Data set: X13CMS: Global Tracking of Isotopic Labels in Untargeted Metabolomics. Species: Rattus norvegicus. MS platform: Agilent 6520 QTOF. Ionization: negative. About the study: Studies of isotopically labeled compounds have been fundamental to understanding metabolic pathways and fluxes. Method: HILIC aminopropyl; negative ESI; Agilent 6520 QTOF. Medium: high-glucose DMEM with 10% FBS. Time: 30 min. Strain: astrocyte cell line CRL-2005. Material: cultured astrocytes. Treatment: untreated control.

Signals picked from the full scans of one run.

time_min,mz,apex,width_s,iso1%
24.84,256.082,2.4e3,20,-
24.86,247.993,3.5e3,38,-
24.86,472.019,2.7e3,30,33
24.86,329.994,2.5e3,37,-
24.87,487.993,3.8e3,28,-
24.98,132.946,3.6e3,58,-
25.00,209.003,7.3e3,68,-
25.00,404.959,4.1e3,40,-
25.03,143.021,7.8e3,164,-
25.03,224.979,5.2e3,63,-
25.03,118.968,3.8e3,48,-
25.04,306.979,6.3e3,50,-
25.04,322.958,4.1e3,41,-
25.04,388.981,3.6e3,45,-
25.04,376.962,3.2e3,41,-
25.06,116.972,9.4e3,63,-
25.06,171.026,6.3e3,76,-
25.06,255.103,3.6e3,110,-
25.07,360.982,2.5e3,22,-
25.07,323.137,2.4e3,41,-
25.09,418.971,6.4e3,70,-
25.09,352.943,3.1e3,32,-
25.09,500.974,2.8e3,52,-
25.09,516.950,2.5e3,34,-
25.11,336.969,9.4e3,67,-
25.11,291.005,4.6e3,58,-
25.11,340.108,2.6e3,15,-
25.12,402.997,6.0e3,137,-
25.12,434.946,4.2e3,35,-
25.12,294.960,2.8e3,33,-
25.15,254.966,5.4e3,76,-
25.15,236.064,2.7e3,63,-
25.17,278.984,3.1e3,22,-
25.20,305.021,9.5e3,182,-
25.20,322.963,3.5e3,11,-
25.20,201.035,2.8e3,7,-
25.22,157.993,8.3e3,149,-
25.22,116.071,3.1e3,566,-
25.26,75.009,3.3e3,33,-
25.26,211.054,2.8e3,8,-
25.29,146.045,4.2e3,33,-
25.29,245.072,3.0e3,9,-
25.31,296.120,5.7e3,37,-
25.31,312.095,3.0e3,40,-
25.34,211.058,2.5e3,8,-
25.37,167.066,2.7e3,41,-
25.39,491.043,2.5e3,61,-
25.40,294.960,2.5e3,36,-
25.45,341.049,4.1e3,65,-
25.45,377.087,2.5e3,92,-
25.51,393.063,3.7e3,83,-
25.51,330.162,2.8e3,17,-
25.53,203.055,6.2e3,53,-
25.53,325.153,4.4e3,23,-
25.54,423.051,6.3e3,67,-
25.54,311.063,3.3e3,73,-
25.56,201.043,2.7e3,29,-
25.58,325.075,1.1e4,75,-
25.58,314.185,5.8e3,47,-
25.58,493.161,4.4e3,50,21
25.58,509.134,3.0e3,50,37
25.59,395.185,6.1e3,53,-
25.59,505.054,4.5e3,69,-
25.59,219.029,2.9e3,53,-
25.61,411.159,6.6e3,44,-
25.61,381.172,3.5e3,19,-
25.61,397.149,3.2e3,49,-
25.61,521.027,2.5e3,64,-
25.61,591.136,2.4e3,44,-
25.62,241.084,9.8e3,81,17
25.62,281.072,2.4e3,44,-
25.64,391.104,5.5e3,82,21
25.64,273.084,3.4e3,28,-
25.65,257.103,9.8e3,39,19
25.65,407.078,9.0e3,66,-
25.65,295.090,4.6e3,86,-
25.65,441.232,3.0e3,92,-
25.67,371.181,9.4e3,91,-
25.67,356.182,6.2e3,95,-
25.67,358.170,3.8e3,109,-
25.67,497.246,3.8e3,42,48
25.67,365.065,2.9e3,101,-
25.67,330.165,2.7e3,34,-
25.67,353.171,2.3e3,17,-
25.68,228.102,9.1e3,76,-
25.68,481.268,4.5e3,45,-
25.68,477.187,2.7e3,56,-
25.75,489.079,4.1e3,74,-
25.76,283.064,3.7e3,79,-
25.78,381.171,2.8e3,29,-
25.80,273.089,3.1e3,14,-
25.81,185.080,9.4e3,185,-
25.81,399.221,3.0e3,84,-
25.81,147.101,2.7e3,60,-
25.83,325.156,5.1e3,116,-
25.84,207.067,7.6e3,489,-
25.87,167.069,2.9e3,39,-
25.87,372.184,2.5e3,81,-
25.89,285.098,5.6e3,185,-
25.89,267.091,3.7e3,110,-
